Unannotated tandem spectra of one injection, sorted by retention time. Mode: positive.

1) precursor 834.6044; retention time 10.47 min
Top (50-100%)	184.074
Mid (5-20%)	146.980,647.490,649.516,650.530,651.527,652.630,653.606,773.518,776.594,777.587,831.578,832.587,834.601
Low (0-5%)	648.503,775.519,775.599,830.557

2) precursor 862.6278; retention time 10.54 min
Top (50-100%)	264.267,520.506,521.511
High (20-50%)	184.073,502.498,844.616
Mid (5-20%)	184.103,265.276,283.315,466.324,475.421,490.507,503.512,522.510,682.553,794.601,845.609,860.624

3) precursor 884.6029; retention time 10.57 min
Top (50-100%)	884.606
High (20-50%)	184.073
Mid (5-20%)	185.083,882.603
Low (0-5%)	125.005,147.116,262.208,309.103,355.133,407.230,703.546,740.544,746.501,866.669,881.705

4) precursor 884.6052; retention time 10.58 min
Top (50-100%)	884.608
Mid (5-20%)	184.073
Low (0-5%)	125.130,133.083,177.114,353.214,361.263,411.213,882.625,882.767

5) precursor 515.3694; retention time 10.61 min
Top (50-100%)	515.369
High (20-50%)	287.159
Mid (5-20%)	135.118
Low (0-5%)	197.075,271.251,288.168,422.468,458.333,513.455

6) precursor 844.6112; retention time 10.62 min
Top (50-100%)	184.073
High (20-50%)	842.592
Mid (5-20%)	125.001,146.982,150.130,264.268,304.156,315.110,493.379,520.504,603.427,785.538,786.566,787.567,789.573,793.621,842.693,844.599

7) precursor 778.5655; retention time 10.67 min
Top (50-100%)	184.073
High (20-50%)	361.271,723.490,774.633,775.645
Mid (5-20%)	185.076,362.277,389.306,418.301,599.506,636.544,705.530,775.544,776.559,776.644,778.562
Low (0-5%)	639.570,641.591

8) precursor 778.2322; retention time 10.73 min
Top (50-100%)	184.073
High (20-50%)	146.981,599.503,723.488
Mid (5-20%)	185.076,223.062,355.068,356.067,359.032,361.271,371.099,389.302,577.521
Low (0-5%)	186.075,203.175,387.288,432.084,721.481

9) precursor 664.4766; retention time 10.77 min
Top (50-100%)	664.472
High (20-50%)	552.359
Mid (5-20%)	175.136,184.070,278.136,318.203,332.304,352.190,374.212,440.233,441.223,446.327,508.356,523.493,550.367,553.359,661.454,662.491

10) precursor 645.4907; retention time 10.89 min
Top (50-100%)	177.087,337.232
High (20-50%)	178.092,193.119,262.251,264.268,265.178,469.349
Mid (5-20%)	124.118,195.106,309.201,360.291,397.282,425.319,536.359,610.592,628.599,643.535

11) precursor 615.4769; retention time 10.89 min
Top (50-100%)	177.088
High (20-50%)	193.120,309.201,337.234
Mid (5-20%)	178.091,178.200,265.179,303.267,338.239,469.348,497.374
Low (0-5%)	95.088,221.113,223.129,237.143,283.256,471.345,601.492

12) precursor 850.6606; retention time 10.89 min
Top (50-100%)	184.074
Mid (5-20%)	86.090,146.981,184.103,723.470,782.562,783.592,789.576,791.598,848.660,850.661
Low (0-5%)	185.073,363.361,369.249,546.391,722.511,780.581,848.538

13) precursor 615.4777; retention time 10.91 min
Top (50-100%)	177.088
High (20-50%)	193.120,337.233
Mid (5-20%)	309.199,469.346,497.379
Low (0-5%)	178.095,181.079,194.116,195.062,257.170,310.206,327.221,338.245,339.243,355.244,470.334,498.383

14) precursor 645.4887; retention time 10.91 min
Top (50-100%)	177.087
High (20-50%)	193.117,262.251,265.177,309.209,378.231
Mid (5-20%)	178.087,264.272,265.279,266.178,281.209,286.142,304.154,337.237,338.233,398.291,425.329,469.349

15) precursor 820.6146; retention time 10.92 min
Top (50-100%)	184.073
High (20-50%)	761.538,820.616
Mid (5-20%)	146.981,185.074,325.129,615.582,756.556,759.525,760.533,761.594,762.545,816.567,817.551,818.555,818.593
Low (0-5%)	140.122,763.549

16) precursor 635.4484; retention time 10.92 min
Top (50-100%)	635.449
High (20-50%)	633.433
Mid (5-20%)	123.086,169.051,184.073,256.264,268.298,299.133,523.326,524.316,571.343
Low (0-5%)	269.181,283.267,409.177,410.174,462.285,522.311,603.536

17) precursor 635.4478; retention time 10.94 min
Top (50-100%)	635.451
Mid (5-20%)	184.077,268.300,353.142,410.183,521.305,523.347,524.317,633.441
Low (0-5%)	121.063,193.027,206.126,244.159,286.321,391.284,409.155,411.205,633.341

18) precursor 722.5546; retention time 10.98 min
Top (50-100%)	184.073,722.553
Mid (5-20%)	185.077
Low (0-5%)	104.109,120.966,125.002,336.143,540.473,542.498,554.412,561.530,585.523,664.474,666.482,679.468,681.494,719.573,720.591

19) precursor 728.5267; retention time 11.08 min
Top (50-100%)	184.073
High (20-50%)	146.982,339.288
Mid (5-20%)	193.083,262.246,337.277,523.470,543.492,545.450,585.527,586.524,668.501,669.450
Low (0-5%)	164.008,250.154,257.098,295.137,340.286

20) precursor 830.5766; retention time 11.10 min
Top (50-100%)	184.074
High (20-50%)	830.573
Mid (5-20%)	185.079,202.163,773.512,828.559,828.662
Low (0-5%)	119.081,146.977,159.115,309.284,361.279,415.071,455.219,523.407,768.530,790.570,827.650

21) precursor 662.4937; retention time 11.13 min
Top (50-100%)	662.490
Mid (5-20%)	129.068,151.113,193.089,220.212,255.227,277.192,279.193,336.177,354.289,439.242,550.365,594.444,644.487

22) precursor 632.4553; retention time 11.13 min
Top (50-100%)	111.118,123.117,133.090,164.146,338.133,343.288,345.201,362.204,367.197
High (20-50%)	267.278,403.238,404.252

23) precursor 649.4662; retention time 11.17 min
Top (50-100%)	649.462
Mid (5-20%)	167.070,185.084,535.327,537.341,538.335,647.447
Low (0-5%)	159.120,163.148,164.145,195.068,209.150,214.078,258.153,286.147,365.190,424.194,425.209

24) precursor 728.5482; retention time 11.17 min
Top (50-100%)	184.074
High (20-50%)	339.289
Mid (5-20%)	146.981,239.089,294.134,337.271,340.289,544.506,585.521,668.498,669.441,682.472
Low (0-5%)	308.295,392.295,545.456,589.553,725.540,726.571

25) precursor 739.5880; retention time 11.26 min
Top (50-100%)	184.073
Mid (5-20%)	185.077,186.079,308.150,681.488,683.493,737.473
Low (0-5%)	146.983,290.144,306.133,307.134,309.152,324.142,326.153,438.285,682.479,735.565,736.570

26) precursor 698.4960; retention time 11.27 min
Top (50-100%)	184.074
High (20-50%)	337.276,339.289
Mid (5-20%)	119.084,185.080,313.268,520.506,638.452
Low (0-5%)	124.124,146.980,204.182,219.219,264.270,265.262,341.294,364.263,564.496,696.547

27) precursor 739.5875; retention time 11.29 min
Top (50-100%)	184.074
High (20-50%)	185.077,308.149,737.472
Mid (5-20%)	186.078,683.499,735.576,736.565
Low (0-5%)	187.082,251.097,272.126,280.152,288.119,290.136,309.152,681.491,684.500,736.510

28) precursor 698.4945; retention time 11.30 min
Top (50-100%)	184.074
High (20-50%)	337.274,339.286
Mid (5-20%)	247.242,264.272,279.270,284.294,338.276,514.459,522.519,638.467
Low (0-5%)	167.178,219.215,313.270,340.290,364.254,481.231,669.486

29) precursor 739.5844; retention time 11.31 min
Top (50-100%)	184.074
High (20-50%)	185.076,308.150,737.478
Mid (5-20%)	186.078,288.125,309.152
Low (0-5%)	244.139,262.143,290.138,326.163,363.174,537.544,559.504,683.507,735.573,736.574,737.562

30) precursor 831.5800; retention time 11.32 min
Top (50-100%)	184.074
Mid (5-20%)	184.104,185.079,770.574,831.582
Low (0-5%)	124.998,186.075,256.185,297.144,354.997,357.224,625.528,771.544,773.549,827.603,828.589,828.668,829.560

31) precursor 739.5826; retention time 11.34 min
Top (50-100%)	184.074
High (20-50%)	185.076,308.147
Mid (5-20%)	146.980,186.078,309.153,326.161,736.576,737.492
Low (0-5%)	244.132,290.139,537.527,681.478,682.493,683.501,684.501,735.568,736.505

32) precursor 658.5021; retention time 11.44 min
Top (50-100%)	656.485,658.497
Mid (5-20%)	225.072,227.091,544.362,545.361,546.375,547.375
Low (0-5%)	193.141,243.079,277.182,302.096,304.116,315.217,434.249,477.302,656.433,656.637

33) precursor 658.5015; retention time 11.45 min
Top (50-100%)	656.483,658.503
Mid (5-20%)	227.090,544.357,545.370,546.376
Low (0-5%)	192.139,225.077,226.085,239.075,356.196,370.250,389.241,416.240,432.243,549.351,624.423,655.628

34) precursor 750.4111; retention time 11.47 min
Top (50-100%)	184.074,709.383,711.380
High (20-50%)	710.384,712.386
Mid (5-20%)	120.966,361.277
Low (0-5%)	146.981,164.006,185.079,385.279,705.488,709.526,710.508,746.521,747.535,748.521,748.556

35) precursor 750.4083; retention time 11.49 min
Top (50-100%)	184.074,709.381
High (20-50%)	710.384,711.381
Mid (5-20%)	185.076,712.383,748.531
Low (0-5%)	124.999,146.983,164.008,361.271,364.256,389.310,611.544,707.493,709.486,709.511,713.387

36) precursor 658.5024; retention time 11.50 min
Top (50-100%)	658.501
Mid (5-20%)	264.125,283.134,434.249,546.381,547.373
Low (0-5%)	193.140,225.075,227.091,265.121,266.128,269.103,432.244,544.358,545.356,548.365,656.475,656.537

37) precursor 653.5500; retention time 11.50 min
Top (50-100%)	264.124
High (20-50%)	192.139,236.126,282.133
Mid (5-20%)	163.109,190.123,190.147,193.144,208.134,218.116,254.134,265.128,305.170,327.350,381.317,483.378,544.355
Low (0-5%)	521.232

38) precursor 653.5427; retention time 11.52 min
Top (50-100%)	264.120
High (20-50%)	192.138,236.121,265.128,282.131
Mid (5-20%)	162.125,165.053,173.089,190.124,210.125,263.105,280.112,337.139,394.252,396.307,421.386,546.378,637.487

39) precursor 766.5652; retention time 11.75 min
Top (50-100%)	184.074
Mid (5-20%)	184.137,185.078,186.072,563.560,577.507,625.523,627.541,629.555,709.517,756.545
Low (0-5%)	125.003,134.101,182.019,195.017,723.485,763.534,766.567

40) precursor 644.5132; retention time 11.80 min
Top (50-100%)	177.089
High (20-50%)	193.120,337.236,497.376
Mid (5-20%)	177.173,178.091,179.171,226.082,265.177,338.236,353.263,355.247,356.255,367.239
Low (0-5%)	354.271,411.304,578.516,625.316

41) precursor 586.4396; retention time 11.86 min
Top (50-100%)	474.316
High (20-50%)	418.250,475.316,530.379
Mid (5-20%)	419.254,420.258,476.324,531.381,586.440
Low (0-5%)	123.049,183.107,184.051,282.290,342.220,362.196,362.252,381.274,514.441

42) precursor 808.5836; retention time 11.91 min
Top (50-100%)	146.983,184.075,625.515,747.493,749.511,808.586
High (20-50%)	603.533,604.538,623.502,626.515,627.529,750.516,751.520,806.571
Mid (5-20%)	86.098,164.994,601.518,605.544

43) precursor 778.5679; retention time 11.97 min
Top (50-100%)	146.981,184.072,597.482,721.481,723.487
High (20-50%)	575.505,599.499,722.489
Mid (5-20%)	164.009,185.075,387.284,577.524,598.487,600.512,735.576,775.542,776.533,778.562

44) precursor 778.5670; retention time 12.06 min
Top (50-100%)	146.982,184.074,597.489,599.499,721.471,723.499
High (20-50%)	164.991,575.499,577.519,722.493,778.562
Mid (5-20%)	204.112,285.093,361.274,593.447,598.498,600.500,733.505

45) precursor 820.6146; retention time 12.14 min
Top (50-100%)	184.072
Mid (5-20%)	146.980,185.077,551.502,635.531,750.578,756.535,759.529,760.537,761.554,763.541,806.564,818.598,820.615
Low (0-5%)	197.011,198.974,236.141,617.583

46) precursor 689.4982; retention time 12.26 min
Top (50-100%)	689.495
Mid (5-20%)	169.082,184.073,231.058,280.121,313.281,339.288,415.225,447.232,465.234,466.260,479.373,577.365,579.394,615.421,686.441,686.536

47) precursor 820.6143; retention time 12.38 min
Top (50-100%)	184.072
High (20-50%)	146.981
Mid (5-20%)	86.094,185.073,185.092,635.538,756.548,759.528,760.512,760.556,761.540,816.567,818.607
Low (0-5%)	110.073,495.823,634.515,638.560,762.538

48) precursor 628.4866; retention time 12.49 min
Top (50-100%)	560.499,561.501
High (20-50%)	562.506
Mid (5-20%)	138.025,151.100,264.275,266.300,274.071,326.167,380.751,473.290,479.273,559.486
Low (0-5%)	259.141,293.176,625.429

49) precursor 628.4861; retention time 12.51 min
Top (50-100%)	560.500
High (20-50%)	561.502
Mid (5-20%)	95.088,264.265,560.748,562.506
Low (0-5%)	165.131,223.058,224.070,244.164,265.271,287.005,500.253,597.341

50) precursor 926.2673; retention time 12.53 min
Top (50-100%)	355.071,371.101,429.087
High (20-50%)	299.062,356.071,357.068,359.029,360.029,372.100,373.103,445.127,922.009
Mid (5-20%)	223.063,281.054,285.007,297.083,361.028,446.119

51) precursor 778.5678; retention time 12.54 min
Top (50-100%)	146.981,184.074
High (20-50%)	577.517,597.483,599.500,721.476,723.493
Mid (5-20%)	120.964,185.076,336.139,361.269,392.212,521.394,575.505,598.484,722.482,775.522,776.547

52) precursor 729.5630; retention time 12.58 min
Top (50-100%)	184.073,339.287
High (20-50%)	390.279
Mid (5-20%)	146.984,309.306,337.260,338.276,340.295,365.187,392.291,542.496,544.503,562.536,563.527,585.515,586.528,670.478,727.584

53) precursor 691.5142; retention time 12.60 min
Top (50-100%)	689.493,691.511
Mid (5-20%)	184.070,303.234,466.258,577.365,579.397
Low (0-5%)	101.071,349.265,449.251,465.249,560.505,577.453,578.380,580.401,688.346

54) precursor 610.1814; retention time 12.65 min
Top (50-100%)	355.070
High (20-50%)	167.054,239.103,281.051,299.061,419.005
Mid (5-20%)	221.091,241.090,283.036,285.008,286.012,303.029,310.324,356.067,357.065,372.095,374.078,401.000

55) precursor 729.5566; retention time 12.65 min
Top (50-100%)	184.072,339.287
Mid (5-20%)	111.116,123.113,263.240,337.273,340.287,545.446,585.529,586.531,589.550,669.489,683.485,726.545,727.549
Low (0-5%)	124.999,292.299,671.495

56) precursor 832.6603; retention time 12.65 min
Top (50-100%)	184.072
High (20-50%)	832.661
Mid (5-20%)	146.983,361.275,396.870,474.369,631.563,647.483,774.580,775.525,776.588,777.532,789.576,828.554,828.600,829.587,830.547,830.629

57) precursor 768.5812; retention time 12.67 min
Top (50-100%)	184.071
Mid (5-20%)	146.981,709.521,710.514,766.562
Low (0-5%)	164.011,169.195,185.074,240.054,350.194,389.300,424.273,480.329,554.400,565.561,601.511,627.538,766.611

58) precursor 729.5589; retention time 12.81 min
Top (50-100%)	184.071,339.285
Mid (5-20%)	162.135,164.006,308.310,337.269,340.290,390.283,543.496,550.558,585.533,586.536,595.434,669.443,682.490,726.526,727.523,727.560

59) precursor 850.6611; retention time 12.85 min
Top (50-100%)	184.075
High (20-50%)	782.564,848.650
Mid (5-20%)	124.998,146.984,355.079,356.073,665.513,722.453,723.492,724.506,780.546,780.587,783.566,784.564,791.585,807.997,850.664

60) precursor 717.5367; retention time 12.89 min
Top (50-100%)	184.072
High (20-50%)	715.528
Mid (5-20%)	98.984,111.116,115.077,185.079,195.066,327.199,335.215,339.280,381.254,417.271,449.255,478.317,545.465,577.519,578.521,591.500

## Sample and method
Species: Homo sapiens
MS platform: maXis
Run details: material: sputum; method: Bruker maXis Impact II, C18 reversed-phase LC-MS/MS; extract: ethyl acetate and methanol; clinical group: cystic fibrosis
Dataset: Longitudinal CF Sputum Samples
Accession: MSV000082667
